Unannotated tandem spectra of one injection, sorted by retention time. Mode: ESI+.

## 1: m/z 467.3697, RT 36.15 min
Major	467.371
Moderate	430.309
Minor	216.177, 308.238, 359.223, 431.312, 465.348

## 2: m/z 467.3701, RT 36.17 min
Major	467.372
Moderate	430.309
Minor	101.071, 212.238, 265.034, 359.222, 360.230, 427.300, 431.312, 464.318, 465.338

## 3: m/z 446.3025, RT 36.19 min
Major	446.304
Moderate	375.218
Minor	85.102, 90.976, 106.951, 134.098, 158.967, 176.067, 182.937, 216.905, 242.927, 243.136, 244.137, 266.142, 267.151, 270.971, 272.969, 283.264, 284.266, 313.207, 322.255, 334.180, 337.227, 338.232, 347.219, 372.250, 376.223, 377.227, 377.261, 393.340, 403.304, 405.320, 418.307, 443.336, 444.289, 444.336

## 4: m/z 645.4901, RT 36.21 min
Major	645.492
Moderate	237.080, 355.071
Minor	73.047, 89.060, 90.975, 206.189, 207.033, 223.065, 224.066, 225.043, 225.065, 226.043, 238.081, 239.080, 242.925, 267.000, 268.002, 281.053, 283.049, 285.009, 286.011, 287.009, 299.062, 300.061, 301.060, 341.019, 356.071, 357.068, 358.068, 359.030, 360.030, 361.025, 371.099, 429.090, 446.306

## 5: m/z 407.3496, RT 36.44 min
Major	298.217, 407.350
Moderate	296.201, 322.254, 352.265
Minor	57.069, 90.976, 101.072, 186.092, 212.106, 222.130, 224.106, 250.160, 264.139, 264.176, 280.172, 297.209, 299.221, 308.238, 310.218, 320.235, 321.246, 323.256, 324.233, 325.234, 335.225, 336.234, 336.269, 337.239, 338.248, 339.251, 351.254, 353.268, 354.268, 405.174, 405.323

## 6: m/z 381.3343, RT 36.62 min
Major	381.334
Minor	85.099, 89.059, 90.977, 101.072, 106.952, 111.116, 116.050, 119.085, 128.952, 135.004, 158.967, 176.069, 184.077, 184.984, 187.008, 189.882, 192.001, 199.965, 201.960, 202.043, 226.255, 234.004, 254.182, 257.194, 266.187, 279.095, 280.203, 295.225, 297.332, 378.045, 378.238, 378.313, 379.041, 379.056, 379.304

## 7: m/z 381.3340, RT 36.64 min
Major	381.335
Minor	57.069, 59.062, 69.071, 77.004, 89.058, 90.977, 100.074, 106.950, 107.967, 109.098, 113.041, 125.134, 136.120, 161.021, 162.127, 177.017, 199.965, 200.969, 201.963, 212.900, 215.145, 226.956, 234.004, 246.049, 247.129, 249.055, 265.105, 279.097, 294.219, 308.234, 329.320, 379.050, 379.211, 379.284, 379.313

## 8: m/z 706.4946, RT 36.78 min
Major	495.267, 551.330, 607.393
Moderate	496.270, 552.333, 608.396, 663.454, 664.459
Minor	158.963, 226.951, 227.200, 383.141, 439.203, 440.206, 497.274, 553.336, 554.344, 609.401, 665.463

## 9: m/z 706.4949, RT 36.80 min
Major	495.267, 551.330, 607.392
Moderate	496.271, 552.333, 608.396, 663.456, 664.459
Minor	227.201, 383.140, 439.206, 440.207, 497.274, 553.337, 554.341, 609.397, 665.459

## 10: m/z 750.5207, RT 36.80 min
Major	88.076
Moderate	551.330, 607.392, 685.437, 686.440
Minor	70.065, 86.097, 87.056, 89.079, 227.201, 495.267, 496.270, 552.335, 608.397, 609.399, 663.455, 664.459, 687.442

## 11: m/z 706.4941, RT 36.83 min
Major	495.267, 551.329, 607.393
Moderate	496.270, 552.333, 608.396, 663.454, 664.458
Minor	227.201, 228.204, 383.142, 439.203, 440.205, 497.272, 553.336, 609.400, 610.403, 665.464

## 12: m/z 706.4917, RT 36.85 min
Major	495.267, 551.329, 607.392
Moderate	496.270, 552.332, 608.396, 663.454, 664.459
Minor	226.953, 227.201, 439.205, 497.272, 553.336, 609.400, 610.401, 665.462

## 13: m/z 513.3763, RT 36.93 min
Major	345.190, 513.378
Moderate	320.006, 344.182, 346.193, 347.188, 392.333
Minor	71.086, 89.058, 90.976, 101.071, 106.951, 172.115, 174.937, 204.088, 241.043, 242.925, 256.063, 286.018, 301.995, 319.011, 321.998, 323.005, 393.337, 406.346, 407.350, 420.364, 421.369, 434.377, 435.382, 448.393, 469.329, 470.334, 471.337, 474.377, 511.388

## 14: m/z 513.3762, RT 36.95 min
Major	345.190, 513.379
Moderate	320.005, 344.182, 346.195, 392.330
Minor	71.086, 101.070, 106.951, 107.966, 116.053, 172.115, 173.120, 174.011, 175.035, 204.088, 206.084, 226.953, 242.926, 256.059, 270.970, 301.997, 318.011, 321.008, 347.184, 393.335, 394.334, 406.347, 420.364, 421.363, 434.377, 435.379, 469.330, 473.377, 511.393, 511.502

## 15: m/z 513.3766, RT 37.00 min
Major	345.189, 513.378
Moderate	344.182, 346.193
Minor	71.086, 101.071, 158.965, 172.116, 173.115, 204.088, 226.952, 241.163, 254.063, 295.208, 301.997, 320.006, 327.179, 329.178, 330.176, 347.185, 348.187, 348.199, 392.332, 393.336, 406.349, 407.352, 420.361, 421.366, 422.369, 434.381, 435.385, 449.399, 469.330, 470.339, 471.333, 511.399

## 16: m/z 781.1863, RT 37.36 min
Major	781.189
Moderate	357.068
Minor	73.047, 223.064, 224.066, 225.062, 226.953, 281.052, 283.052, 285.011, 286.011, 287.007, 297.084, 299.063, 300.063, 301.060, 341.018, 342.020, 343.018, 355.071, 356.072, 358.070, 359.028, 359.067, 360.030, 361.027, 371.102, 372.103, 373.100, 429.090, 430.090, 431.088, 432.089, 433.085, 513.378, 514.380

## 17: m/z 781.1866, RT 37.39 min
Major	781.189
Moderate	357.069
Minor	73.047, 223.064, 224.065, 225.062, 267.001, 281.052, 282.052, 283.050, 285.010, 287.008, 297.082, 299.063, 300.062, 301.060, 341.019, 342.020, 343.017, 355.070, 356.071, 358.069, 359.030, 359.065, 360.030, 361.027, 362.028, 371.103, 372.102, 373.101, 374.102, 429.090, 430.089, 431.088, 432.089, 513.376

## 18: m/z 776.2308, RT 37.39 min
Major	355.071
Moderate	223.064, 281.052, 285.011, 299.063, 341.019, 356.071, 357.069, 359.029, 371.102, 372.102, 429.090
Minor	73.047, 207.033, 221.085, 224.065, 225.044, 225.063, 267.000, 282.053, 283.049, 286.011, 297.083, 300.063, 301.060, 342.020, 343.016, 358.070, 359.066, 360.029, 361.029, 373.100, 415.037, 430.091, 431.088, 445.122

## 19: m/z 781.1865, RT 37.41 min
Major	781.189
Moderate	357.069
Minor	73.047, 223.064, 224.065, 225.064, 267.000, 281.052, 282.052, 283.049, 285.010, 286.012, 287.008, 299.062, 300.064, 301.060, 341.019, 342.020, 343.017, 344.017, 355.070, 356.072, 358.068, 359.029, 359.067, 360.029, 361.027, 362.029, 371.103, 372.102, 373.101, 429.089, 430.090, 431.088, 432.088, 513.380

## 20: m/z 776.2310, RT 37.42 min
Major	355.071
Moderate	223.064, 281.052, 299.062, 341.019, 356.072, 357.069, 359.029, 360.031, 371.102, 429.090
Minor	73.047, 149.046, 207.033, 224.065, 225.043, 225.062, 266.999, 282.053, 283.049, 285.010, 297.083, 300.063, 301.060, 342.019, 343.017, 358.069, 361.027, 372.103, 373.082, 373.100, 415.038, 416.038, 430.090, 431.089, 445.121

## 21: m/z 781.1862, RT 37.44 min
Major	781.189
Moderate	357.068
Minor	73.047, 223.064, 224.065, 225.063, 267.000, 268.000, 281.052, 282.053, 283.049, 284.051, 285.008, 299.062, 300.063, 301.059, 341.018, 342.021, 343.017, 355.071, 356.071, 358.068, 359.029, 359.067, 360.029, 361.027, 362.028, 371.101, 372.104, 373.101, 374.102, 429.090, 430.090, 431.087, 432.088, 513.377

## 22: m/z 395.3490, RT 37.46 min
Major	395.350
Minor	90.977, 91.025, 120.986, 122.924, 191.030, 261.074, 261.131, 323.261, 328.238, 329.242, 393.317

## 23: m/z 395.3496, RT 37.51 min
Major	395.350
Minor	69.070, 81.068, 83.085, 90.038, 90.978, 111.118, 120.988, 158.963, 191.029, 213.012, 213.166, 222.023, 226.951, 230.200, 268.092, 327.229, 329.242, 333.173, 355.152, 357.145, 365.245, 377.175, 393.175, 393.206, 393.292, 393.318

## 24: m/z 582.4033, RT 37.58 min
Major	449.360
Moderate	226.952, 242.926, 447.347, 450.364, 513.378, 582.404
Minor	59.049, 60.052, 81.031, 83.086, 89.058, 101.071, 115.112, 117.091, 135.003, 153.128, 158.963, 162.998, 173.155, 174.937, 230.204, 231.198, 245.233, 246.229, 263.237, 264.240, 445.316, 448.349, 451.369, 514.383, 542.432, 579.453, 580.352, 580.449, 580.636

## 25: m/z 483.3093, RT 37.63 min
Major	159.009, 267.175, 317.159
Moderate	90.977, 101.070, 240.152, 318.162, 397.275, 398.282, 441.316, 443.331, 447.344, 480.447, 483.313
Minor	89.060, 98.987, 148.968, 163.037, 187.032, 195.120, 205.923, 213.010, 216.906, 218.900, 268.178, 270.970, 313.313, 319.159, 321.072, 343.191, 395.341, 440.303, 481.276, 481.351, 481.391, 481.454

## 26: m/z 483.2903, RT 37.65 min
Major	159.008, 267.177, 317.158
Moderate	90.978, 101.071, 161.005, 240.155, 268.181, 272.966, 318.159, 397.275, 441.313, 447.343, 480.449
Minor	85.100, 115.086, 195.141, 197.991, 213.011, 226.953, 241.157, 280.997, 293.043, 299.221, 317.200, 319.159, 398.276, 399.274, 399.977, 439.297, 442.318, 443.329, 447.290, 481.296, 481.361, 481.456

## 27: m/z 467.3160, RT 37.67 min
Major	467.318
Minor	85.102, 89.059, 101.070, 190.032, 212.239, 215.035, 226.219, 226.253, 240.270, 266.984, 299.166, 380.425, 399.268, 425.290, 427.303, 428.302, 429.315, 465.054, 465.392, 465.429

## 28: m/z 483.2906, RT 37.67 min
Major	267.176, 317.159
Moderate	90.977, 159.009, 397.274, 398.280, 447.345, 480.451, 481.454
Minor	85.099, 101.071, 163.018, 174.128, 191.066, 213.009, 218.921, 234.048, 238.998, 240.153, 240.998, 255.194, 268.174, 269.171, 269.209, 272.969, 280.968, 284.178, 315.196, 316.151, 318.164, 319.151, 347.289, 439.298, 441.317, 444.329, 448.341

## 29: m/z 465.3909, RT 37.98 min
Major	465.392
Minor	71.085, 75.026, 77.006, 85.102, 87.028, 90.977, 106.951, 122.925, 135.002, 143.016, 189.166, 190.996, 191.029, 198.993, 199.153, 215.033, 224.037, 226.217, 227.184, 241.158, 245.194, 246.198, 250.185, 298.160, 327.229, 329.245, 352.245, 357.149, 380.425, 424.456, 425.285, 427.291, 462.411, 463.378, 463.402

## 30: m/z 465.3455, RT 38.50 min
Major	213.066
Moderate	214.068, 465.347
Minor	81.070, 85.075, 85.100, 90.976, 101.070, 123.117, 135.004, 158.964, 161.019, 167.061, 185.071, 186.076, 191.031, 195.055, 212.237, 215.073, 226.951, 240.269, 245.192, 259.151, 296.140, 297.149, 321.265, 327.238, 342.208, 380.426, 395.352, 422.382, 425.285, 427.303, 429.321, 462.373, 462.393

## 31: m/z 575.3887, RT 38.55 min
Major	507.402
Moderate	90.977, 405.211, 508.407
Minor	85.065, 85.101, 89.063, 101.071, 106.951, 132.988, 133.087, 178.030, 187.042, 236.014, 237.022, 239.017, 240.151, 245.150, 268.978, 273.182, 301.212, 302.212, 355.229, 371.163, 389.211, 404.200, 437.260, 443.318, 509.411, 517.458, 533.455, 573.379, 573.400, 573.486, 573.520, 575.383

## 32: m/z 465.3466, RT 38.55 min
Major	213.066
Moderate	214.069, 465.346
Minor	90.977, 97.100, 101.070, 167.060, 168.064, 185.071, 191.028, 195.055, 212.236, 215.072, 297.150, 380.427, 395.347

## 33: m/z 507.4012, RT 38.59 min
Major	394.348
Moderate	101.070, 263.207, 301.214, 371.164, 395.352, 507.404
Minor	88.076, 89.062, 90.977, 95.086, 111.043, 134.072, 161.026, 189.165, 226.951, 229.195, 233.042, 254.971, 264.203, 282.220, 306.225, 310.221, 324.328, 382.444, 392.014, 396.354, 407.221, 443.318, 465.269, 465.333, 467.262, 467.354, 471.340, 504.453, 505.452

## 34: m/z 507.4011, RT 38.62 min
Major	394.348
Moderate	395.350, 507.404
Minor	89.060, 90.976, 101.070, 122.097, 135.004, 158.965, 217.081, 226.953, 233.114, 238.907, 242.841, 252.130, 263.208, 282.223, 301.213, 311.260, 320.239, 323.256, 324.331, 329.031, 371.165, 420.333, 464.308, 465.261, 465.337, 466.265, 467.351, 469.341, 469.353, 504.457, 505.353, 505.425, 505.448

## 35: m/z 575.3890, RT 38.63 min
Major	507.403
Moderate	90.977, 237.024, 405.213, 508.405
Minor	101.072, 133.085, 135.003, 191.106, 204.988, 213.014, 226.951, 236.014, 238.024, 245.147, 268.978, 283.265, 301.215, 327.228, 339.230, 355.230, 357.150, 369.246, 371.163, 403.226, 406.215, 411.064, 439.205, 440.301, 505.354, 509.410, 517.464, 533.455, 573.398, 573.421, 573.524

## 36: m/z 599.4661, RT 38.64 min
Major	226.953, 322.228
Moderate	88.075, 90.977, 101.071, 106.971, 115.111, 120.987, 135.003, 144.999, 183.020, 184.890, 242.925, 258.898, 315.189, 319.226, 323.234, 329.244, 347.183, 397.229, 405.331, 424.318, 433.264, 467.204, 467.319, 533.455, 535.393, 597.475
Minor	231.135, 296.332, 399.195, 546.433, 560.489, 597.434

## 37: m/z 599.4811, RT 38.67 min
Major	599.485
Minor	81.032, 90.977, 101.023, 101.070, 106.952, 158.964, 226.952, 230.985, 242.924, 247.096, 256.959, 283.265, 322.229, 323.199, 327.222, 328.233, 329.246, 347.184, 348.188, 359.098, 393.187, 424.322, 433.239, 434.243, 457.364, 459.306, 465.334, 467.317, 467.350, 533.457, 534.460, 558.456, 597.446

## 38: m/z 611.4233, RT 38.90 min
Major	173.152, 226.954, 231.197, 270.978, 283.263, 355.072, 611.427
Moderate	81.032, 90.976, 101.070, 115.112, 132.987, 221.085, 239.093, 242.927, 243.945, 268.180, 268.961, 277.179, 281.045, 284.267, 294.939, 299.061, 347.183, 356.070, 371.240, 449.235, 474.335, 475.390, 476.379, 608.470, 609.479, 609.495

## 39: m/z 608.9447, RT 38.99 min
Major	59.049, 81.032, 115.114, 226.951, 270.979, 283.264, 355.073, 471.343
Moderate	87.043, 90.978, 99.082, 117.092, 135.003, 158.965, 173.155, 231.195, 232.201, 239.095, 254.948, 266.982, 268.962, 285.009, 289.239, 325.212, 326.215, 327.227, 328.231, 336.928, 341.024, 356.070, 357.070, 429.283, 430.135, 432.133, 472.343, 606.452

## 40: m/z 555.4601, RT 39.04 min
Major	555.461
Moderate	267.176, 317.159
Minor	89.059, 90.978, 101.071, 132.002, 145.000, 211.041, 226.954, 240.153, 241.156, 268.180, 307.229, 314.186, 318.161, 319.158, 327.231, 331.207, 339.233, 353.167, 380.426, 386.211, 387.219, 388.202, 388.221, 389.214, 390.212, 452.356, 485.350, 486.346, 486.360, 513.410, 553.344, 553.375, 553.423

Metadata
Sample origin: Pseudomonas protegens
MS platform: maXis
Preparation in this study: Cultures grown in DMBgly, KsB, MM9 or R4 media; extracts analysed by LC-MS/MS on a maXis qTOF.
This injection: strain: Pf5; medium: DMBgly
Title: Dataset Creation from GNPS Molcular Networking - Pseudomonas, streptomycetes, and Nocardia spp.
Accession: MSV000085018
